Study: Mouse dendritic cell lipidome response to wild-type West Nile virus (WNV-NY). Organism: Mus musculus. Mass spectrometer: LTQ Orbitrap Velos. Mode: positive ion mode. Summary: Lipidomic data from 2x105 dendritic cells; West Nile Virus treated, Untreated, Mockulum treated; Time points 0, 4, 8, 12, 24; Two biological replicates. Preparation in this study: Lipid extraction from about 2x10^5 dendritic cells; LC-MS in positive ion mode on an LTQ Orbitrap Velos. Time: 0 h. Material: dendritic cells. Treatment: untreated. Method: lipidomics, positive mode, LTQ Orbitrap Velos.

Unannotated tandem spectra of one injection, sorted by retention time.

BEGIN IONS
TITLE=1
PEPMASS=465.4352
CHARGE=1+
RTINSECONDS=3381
297.2903 4
357.3905 6
375.3842 65
391.4495 4
393.3797 100
411.3860 11
447.4532 8
END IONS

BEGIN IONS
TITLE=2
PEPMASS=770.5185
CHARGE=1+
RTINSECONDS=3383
334.1720 20
552.4012 100
553.4161 5
629.6128 12
END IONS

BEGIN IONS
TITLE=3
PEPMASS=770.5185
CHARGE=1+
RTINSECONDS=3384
334.1874 20
552.4083 100
553.3999 4
629.6132 13
END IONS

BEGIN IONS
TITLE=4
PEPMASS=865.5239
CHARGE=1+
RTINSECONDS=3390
147.1185 6
175.0175 4
181.0280 36
211.2078 4
227.0493 5
257.0602 5
283.1125 13
313.1233 57
369.1868 38
391.2287 38
487.1335 18
523.3242 9
543.1971 100
579.3878 73
599.2600 66
655.3229 14
END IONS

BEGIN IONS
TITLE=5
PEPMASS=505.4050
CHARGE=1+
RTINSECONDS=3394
281.2187 17
299.0767 10
415.3756 21
431.4734 24
433.3965 82
434.2017 14
469.5009 16
486.9272 12
488.3831 100
END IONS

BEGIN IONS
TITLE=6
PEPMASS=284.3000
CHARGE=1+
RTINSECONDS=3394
150.1435 6
158.1316 5
185.1342 5
200.2192 4
249.2605 45
266.2451 50
267.2738 100
END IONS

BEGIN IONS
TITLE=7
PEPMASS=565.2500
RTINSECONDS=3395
215.1446 6
223.0537 5
271.2088 11
279.1171 11
281.2981 40
282.2819 92
299.3088 100
309.3293 41
310.3134 84
327.3401 94
335.1800 7
453.1276 8
509.1898 24
565.2446 28
END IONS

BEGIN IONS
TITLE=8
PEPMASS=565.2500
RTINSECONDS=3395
271.2141 10
279.0700 6
281.2823 80
282.2629 16
299.2686 25
309.3187 89
310.3127 17
327.3419 29
335.2313 17
453.1545 8
493.4904 8
509.2197 100
547.5650 33
END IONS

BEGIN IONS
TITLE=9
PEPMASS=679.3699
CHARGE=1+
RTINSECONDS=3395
109.1016 8
173.1619 5
184.0754 100
185.0789 15
188.9524 5
236.1494 5
295.1419 4
319.1427 6
385.0746 6
398.9025 7
424.8438 5
446.9274 5
520.2810 6
574.5960 4
578.2083 6
621.3567 10
END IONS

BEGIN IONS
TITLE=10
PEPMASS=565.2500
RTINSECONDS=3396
241.2058 4
271.1716 7
279.1653 6
281.2651 79
282.2519 18
299.2948 27
309.3013 87
310.2742 20
327.3197 28
335.1190 17
453.1923 8
493.5074 7
509.1954 100
547.5520 33
END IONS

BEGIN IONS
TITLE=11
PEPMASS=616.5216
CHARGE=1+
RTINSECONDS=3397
227.2458 4
292.1793 5
333.3591 6
334.3033 11
339.3496 9
357.2615 4
385.3229 5
399.2662 4
467.4703 7
546.4579 5
553.5544 24
558.4825 19
560.4869 12
570.4447 6
571.3447 28
572.2577 4
580.5400 6
581.6032 11
598.6700 53
599.5142 100
600.2601 7
607.3856 11
END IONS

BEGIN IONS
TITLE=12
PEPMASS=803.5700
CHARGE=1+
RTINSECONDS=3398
96.9137 6
142.0138 6
172.9865 7
177.0519 6
199.9784 5
201.7643 7
219.1763 100
220.1797 72
221.1824 18
256.7101 5
281.2590 6
413.6575 6
454.0757 8
480.1215 6
498.7301 5
616.3019 6
672.4120 6
674.1696 6
END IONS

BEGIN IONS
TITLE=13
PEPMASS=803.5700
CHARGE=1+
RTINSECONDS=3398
203.0942 7
219.1286 100
220.0974 74
221.1044 18
729.6740 4
730.4771 11
785.7832 15
786.5161 43
END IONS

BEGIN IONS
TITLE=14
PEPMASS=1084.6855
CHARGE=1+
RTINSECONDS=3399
301.2134 9
367.2475 11
374.2538 10
405.8368 15
462.4290 10
551.9301 11
627.8570 10
807.6337 7
816.6577 9
822.9952 7
827.3340 12
913.7616 11
952.8278 8
960.8043 8
972.5205 7
1000.6761 8
1011.6050 33
1028.7941 15
1030.4551 8
1066.7321 11
1067.7585 100
1068.4492 6
END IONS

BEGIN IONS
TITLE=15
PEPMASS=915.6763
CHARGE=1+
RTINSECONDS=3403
469.3064 100
897.9117 14
END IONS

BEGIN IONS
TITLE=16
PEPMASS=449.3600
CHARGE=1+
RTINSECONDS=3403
85.0470 37
99.1333 21
100.1238 15
111.1288 4
141.0727 89
142.0733 67
143.0728 16
149.0791 8
289.1465 34
290.1324 90
291.1192 100
297.3123 4
298.3575 5
307.2985 9
308.1697 34
309.1742 55
333.3569 4
377.3469 20
413.4086 13
431.4517 36
433.0829 6
END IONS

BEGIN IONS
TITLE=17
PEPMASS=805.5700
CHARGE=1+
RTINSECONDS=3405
113.0122 10
130.8773 11
152.0078 31
166.9173 10
184.0756 33
195.0372 32
217.9396 10
219.1767 47
220.1791 22
227.8657 10
241.1575 15
253.9893 10
289.8620 11
370.1777 100
375.3549 11
381.3734 12
473.5539 10
507.2050 10
517.9295 13
588.3472 79
648.3808 13
727.4771 12
END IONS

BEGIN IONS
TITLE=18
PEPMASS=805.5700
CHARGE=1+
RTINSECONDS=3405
219.1296 18
220.1592 22
221.1734 17
222.0980 4
241.0962 8
370.1830 50
588.3846 100
787.7197 7
788.5701 14
END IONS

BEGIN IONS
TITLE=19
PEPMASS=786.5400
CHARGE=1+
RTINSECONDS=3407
184.0384 100
553.4059 4
567.5121 6
568.5430 11
569.4672 5
645.6493 25
730.5477 11
731.4298 9
751.5425 12
768.8223 11
769.6763 14
END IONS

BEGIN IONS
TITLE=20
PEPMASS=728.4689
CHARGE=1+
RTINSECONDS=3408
184.1281 37
339.3954 18
364.3359 12
381.3458 14
390.3605 66
427.4185 7
437.5176 8
441.4512 9
447.4388 9
462.2451 7
464.2690 10
469.4553 14
565.8561 10
567.4928 12
587.6863 16
651.6746 24
665.5913 14
672.4875 20
683.7622 8
693.6660 57
710.6666 61
711.6183 100
END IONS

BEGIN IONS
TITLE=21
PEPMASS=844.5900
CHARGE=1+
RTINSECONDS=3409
163.1127 10
184.0746 6
191.1454 6
219.1762 100
223.1349 19
279.1982 7
352.1515 11
380.1848 8
408.2173 20
458.1963 9
514.2597 21
570.3219 21
620.3008 15
676.3672 21
732.4282 24
END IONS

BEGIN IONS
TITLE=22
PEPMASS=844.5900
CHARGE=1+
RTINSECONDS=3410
626.3016 6
732.5116 22
788.4907 100
826.8547 5
827.7555 4
844.5807 6
END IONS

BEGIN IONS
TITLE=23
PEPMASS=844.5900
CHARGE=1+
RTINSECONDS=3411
563.4432 6
626.4231 9
732.4470 19
788.4895 100
789.1122 5
809.7362 4
826.5724 5
827.4766 8
END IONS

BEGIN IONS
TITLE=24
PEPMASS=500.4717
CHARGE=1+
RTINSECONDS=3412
216.0941 9
219.0253 12
325.2791 29
326.3393 5
388.3111 6
400.4174 4
423.2944 4
440.4439 16
443.1943 9
444.2887 100
445.1916 8
464.5360 5
482.4255 17
483.3730 23
END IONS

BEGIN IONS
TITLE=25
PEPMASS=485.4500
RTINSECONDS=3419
95.0863 10
97.1020 7
109.1022 17
111.1184 4
121.1017 3
123.1180 14
149.1335 7
151.1511 4
163.1498 7
179.8501 3
204.1775 4
212.7879 3
243.2328 4
296.3354 3
331.3405 11
349.3449 7
359.3357 9
377.3444 57
385.3253 8
413.3202 13
431.3325 14
485.4494 100
END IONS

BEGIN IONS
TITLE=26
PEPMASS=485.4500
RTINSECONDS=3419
377.3455 19
413.3228 11
467.4800 100
468.2256 5
END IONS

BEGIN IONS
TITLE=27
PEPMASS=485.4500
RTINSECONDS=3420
377.3601 18
413.2945 11
467.4297 100
END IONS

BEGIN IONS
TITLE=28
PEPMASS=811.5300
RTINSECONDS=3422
184.1485 100
185.0170 13
370.2283 13
372.1990 25
373.3585 14
407.3930 18
494.8271 15
529.5084 23
538.5814 29
551.4955 16
589.3785 15
590.3365 14
591.5161 58
592.5806 35
626.6376 20
710.1298 13
755.3435 27
765.7012 12
775.4550 13
776.7494 18
793.6804 50
794.7368 99
END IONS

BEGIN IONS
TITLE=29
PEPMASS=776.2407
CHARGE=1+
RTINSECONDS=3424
184.0576 5
280.9872 23
297.0464 11
341.0615 4
355.0281 29
371.1155 35
387.3058 13
389.1354 12
390.2949 41
429.1137 32
445.0665 35
503.1933 68
519.2736 16
635.6632 7
725.2548 4
739.8879 9
741.1224 100
757.7228 9
758.6880 9
END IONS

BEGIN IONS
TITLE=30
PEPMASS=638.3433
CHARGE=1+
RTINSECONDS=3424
337.0265 5
393.0905 7
394.0940 8
525.1851 8
526.1884 25
581.2484 15
582.2516 100
END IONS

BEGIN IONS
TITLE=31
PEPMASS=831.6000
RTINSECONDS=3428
219.0581 67
220.0771 42
221.1761 8
394.1833 23
395.2485 11
498.3352 6
552.6362 4
553.4796 5
606.3411 19
607.3527 16
612.3797 59
613.3715 100
768.6008 9
770.6671 6
771.5828 37
775.5325 4
786.7472 5
796.5613 8
812.6781 4
813.7035 14
814.6788 7
END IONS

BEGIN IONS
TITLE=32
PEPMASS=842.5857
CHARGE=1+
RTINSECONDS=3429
259.1097 22
325.2407 16
426.4220 20
473.1708 35
551.8190 22
578.5088 21
624.5219 40
636.3862 17
656.9595 18
657.6715 19
691.3545 16
701.5289 36
727.5248 18
730.7878 24
765.6111 22
787.5962 41
798.5256 34
807.7726 66
822.6433 41
824.0347 39
824.6576 40
825.7487 100
END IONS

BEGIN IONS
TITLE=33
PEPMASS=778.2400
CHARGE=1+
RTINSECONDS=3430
281.0936 14
357.0117 15
371.0903 13
373.0559 20
387.4155 9
390.2603 18
391.1950 19
429.1651 12
430.0881 13
431.0975 14
445.1077 14
446.1293 10
447.1783 19
503.2153 12
504.1309 18
505.1230 36
521.2330 9
637.5314 15
741.8734 10
743.1353 100
759.7041 13
760.6470 11
END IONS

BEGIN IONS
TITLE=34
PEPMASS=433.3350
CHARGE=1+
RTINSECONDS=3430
95.0866 13
97.1019 9
98.9853 23
107.0863 4
109.1020 9
111.1183 4
121.1023 6
123.1179 6
133.1018 5
135.1183 8
137.1336 5
147.1181 9
149.0248 100
244.9993 15
321.0293 8
377.0955 21
415.3976 11
END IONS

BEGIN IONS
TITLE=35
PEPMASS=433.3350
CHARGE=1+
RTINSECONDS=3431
99.1026 15
127.0976 58
141.1173 50
148.9896 29
275.1107 100
289.1179 95
293.1313 21
307.2441 29
321.0791 13
323.0194 8
348.3993 6
349.3730 5
377.1784 46
387.3159 5
397.3951 6
415.4585 67
416.3589 11
END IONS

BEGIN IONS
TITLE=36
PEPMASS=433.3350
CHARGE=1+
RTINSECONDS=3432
85.1189 36
99.1032 19
127.0947 50
141.0755 69
148.9654 31
167.0737 5
275.0229 94
289.1075 100
293.1144 28
307.2252 27
320.9165 17
322.9343 6
345.1865 5
348.3942 6
349.3158 6
377.1029 43
387.2791 7
397.4451 16
415.4008 78
416.4898 12
END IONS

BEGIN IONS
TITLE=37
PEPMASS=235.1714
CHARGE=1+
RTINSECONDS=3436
179.0789 100
192.9701 43
217.1082 16
END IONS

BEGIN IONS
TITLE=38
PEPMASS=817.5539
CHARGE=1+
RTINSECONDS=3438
203.0854 4
217.1829 7
219.1271 79
526.2594 13
576.2580 61
631.4886 7
632.3501 34
688.3359 33
744.3893 100
782.6318 9
END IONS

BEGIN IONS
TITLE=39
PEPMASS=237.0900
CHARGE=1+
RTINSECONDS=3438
116.9692 100
134.9799 10
195.0381 30
END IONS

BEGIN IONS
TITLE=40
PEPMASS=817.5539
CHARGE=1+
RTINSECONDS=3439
203.0757 5
217.0787 4
219.1218 83
526.2698 11
576.2498 60
632.3029 35
688.4000 35
744.3931 100
782.6512 9
END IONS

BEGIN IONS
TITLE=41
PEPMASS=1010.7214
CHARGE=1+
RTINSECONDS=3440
335.2404 5
549.2555 5
605.3461 100
658.5896 79
END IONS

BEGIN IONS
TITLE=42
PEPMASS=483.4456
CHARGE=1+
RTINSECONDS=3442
97.1023 73
109.1018 46
110.1023 34
154.8715 35
175.2088 33
210.2574 41
272.8215 36
365.3802 54
375.3613 61
393.3734 97
411.3838 100
438.4199 42
END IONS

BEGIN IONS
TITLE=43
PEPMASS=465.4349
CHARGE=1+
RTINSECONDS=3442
95.0867 59
97.1023 100
109.1024 53
111.1182 70
121.1026 22
123.1182 37
125.1339 32
135.1184 23
137.1339 24
149.1341 14
151.1499 14
161.1343 15
225.2238 24
347.3712 22
357.3557 33
365.3820 86
375.3664 55
393.3771 57
411.3878 48
429.4136 16
447.4247 40
465.4321 39
END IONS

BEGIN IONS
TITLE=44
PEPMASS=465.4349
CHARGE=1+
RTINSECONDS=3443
357.4159 4
375.4189 38
393.4138 100
411.3922 13
447.4654 28
END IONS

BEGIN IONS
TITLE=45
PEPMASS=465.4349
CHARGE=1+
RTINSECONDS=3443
357.3893 5
375.4218 38
393.3658 100
411.3806 12
447.4366 29
END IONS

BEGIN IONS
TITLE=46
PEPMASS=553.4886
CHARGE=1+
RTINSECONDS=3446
409.4201 10
463.4796 12
481.4790 100
535.5026 41
END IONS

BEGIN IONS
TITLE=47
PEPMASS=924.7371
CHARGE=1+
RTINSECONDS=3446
308.3414 8
567.9318 8
577.5417 10
637.9542 8
642.2417 9
654.5559 11
665.6045 8
706.5314 18
730.7783 20
780.6212 9
845.3538 23
850.3383 11
860.7806 10
864.7826 13
868.6659 16
886.8142 9
888.8975 13
889.6984 22
894.9368 12
906.4689 22
907.4943 18
924.7264 100
END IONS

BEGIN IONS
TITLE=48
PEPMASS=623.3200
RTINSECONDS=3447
117.0113 4
147.1182 9
148.1218 5
189.1653 3
190.1689 2
239.0497 2
245.0000 7
246.0042 2
295.1127 3
296.1149 2
321.0325 2
377.0965 4
378.0981 5
379.1017 2
417.1631 2
433.1589 22
434.1617 42
435.1644 20
623.3229 100
END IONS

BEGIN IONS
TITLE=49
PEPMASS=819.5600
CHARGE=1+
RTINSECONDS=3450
163.1134 7
179.1082 6
184.0751 24
219.1764 100
220.1799 78
221.1829 16
END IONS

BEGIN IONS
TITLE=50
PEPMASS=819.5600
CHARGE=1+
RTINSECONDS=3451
203.1008 6
204.1154 5
219.1518 100
220.1393 73
221.1551 19
527.3315 5
528.3804 4
576.3553 5
577.2947 10
578.3317 10
632.2449 4
633.3480 12
634.3987 16
688.6075 7
689.5200 21
690.4379 35
744.4117 9
745.5137 38
746.4690 100
END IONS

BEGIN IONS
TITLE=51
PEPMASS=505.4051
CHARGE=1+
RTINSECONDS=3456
207.2270 4
235.2035 6
240.2382 25
241.2495 13
263.2138 6
297.3014 4
379.4211 8
415.7868 10
433.4950 21
446.4871 6
451.4628 6
459.5433 6
477.4780 7
486.5120 5
487.5274 100
488.4555 62
489.2319 6
END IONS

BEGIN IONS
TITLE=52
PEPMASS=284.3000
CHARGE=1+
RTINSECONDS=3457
158.1623 6
228.2498 4
248.2821 38
249.2908 54
256.3033 5
266.2832 62
267.3056 100
END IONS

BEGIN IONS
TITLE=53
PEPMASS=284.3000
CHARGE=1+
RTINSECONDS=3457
114.1467 4
178.1756 4
247.2860 8
249.2601 46
256.2924 4
266.2792 66
267.2624 100
END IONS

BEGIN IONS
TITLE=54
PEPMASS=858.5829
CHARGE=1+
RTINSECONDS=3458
194.8687 49
219.1165 23
283.1415 23
311.2985 65
312.2692 29
515.5687 23
598.6038 57
603.7341 25
639.4564 31
640.4323 35
652.3457 24
752.5475 26
795.7670 36
801.0095 34
801.7861 49
802.5796 89
813.7461 22
822.3010 22
823.8199 87
839.8082 42
840.7386 100
841.7229 90
END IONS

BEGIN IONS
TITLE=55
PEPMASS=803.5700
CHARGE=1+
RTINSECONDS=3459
107.8698 5
184.0761 7
219.1765 100
220.1797 74
221.1829 18
467.1148 4
673.3817 4
END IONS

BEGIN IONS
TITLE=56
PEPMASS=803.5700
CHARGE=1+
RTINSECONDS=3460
203.1405 6
204.2178 4
219.1344 100
220.1352 77
221.1761 20
730.3173 16
784.8389 5
785.7576 16
786.6237 46
END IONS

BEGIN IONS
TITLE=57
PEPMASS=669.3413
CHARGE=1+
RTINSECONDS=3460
95.0867 60
97.1021 29
109.1022 55
111.1180 14
123.1184 21
125.1331 7
137.1337 12
145.8956 7
198.1129 7
283.2653 12
295.3004 18
311.2991 6
340.0079 100
412.2550 6
447.3507 7
449.6728 6
468.8641 6
501.5497 6
508.4554 6
555.3069 8
611.7185 7
624.3328 7
END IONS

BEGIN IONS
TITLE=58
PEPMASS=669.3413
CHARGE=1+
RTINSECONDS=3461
277.2790 10
295.3049 80
339.9984 29
624.4291 5
650.5743 8
652.2328 100
652.9839 4
END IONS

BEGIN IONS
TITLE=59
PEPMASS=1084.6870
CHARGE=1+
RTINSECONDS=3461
336.0242 5
438.3367 17
649.4548 6
658.7967 6
767.7759 7
785.6245 7
800.8715 7
802.6012 6
813.8855 17
830.3800 8
931.7993 7
953.0802 6
959.0432 12
971.7223 7
1010.5428 10
1011.8207 30
1028.6852 13
1040.9812 8
1049.7290 7
1067.0737 45
1067.8054 100
1068.8163 12
END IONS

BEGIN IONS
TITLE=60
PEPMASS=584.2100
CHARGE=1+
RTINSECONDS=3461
237.0818 100
238.0824 32
239.0785 54
END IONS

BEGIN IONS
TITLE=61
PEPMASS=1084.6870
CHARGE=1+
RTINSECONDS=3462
369.3324 7
448.2676 10
574.8533 8
597.6160 8
637.6129 8
731.5635 7
767.5333 10
802.6877 9
803.7964 11
911.5996 11
958.9313 10
962.6027 9
979.9082 8
993.6979 10
994.2990 9
1004.9291 12
1007.6743 7
1011.8164 45
1028.6627 11
1048.9291 8
1066.2997 17
1067.5056 100
END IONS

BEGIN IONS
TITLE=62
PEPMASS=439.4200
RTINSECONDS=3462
109.1023 5
327.0812 33
383.1447 100
383.2609 13
END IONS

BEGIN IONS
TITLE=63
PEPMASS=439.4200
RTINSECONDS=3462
327.1638 6
367.3042 8
383.1797 100
384.1433 11
421.3997 20
END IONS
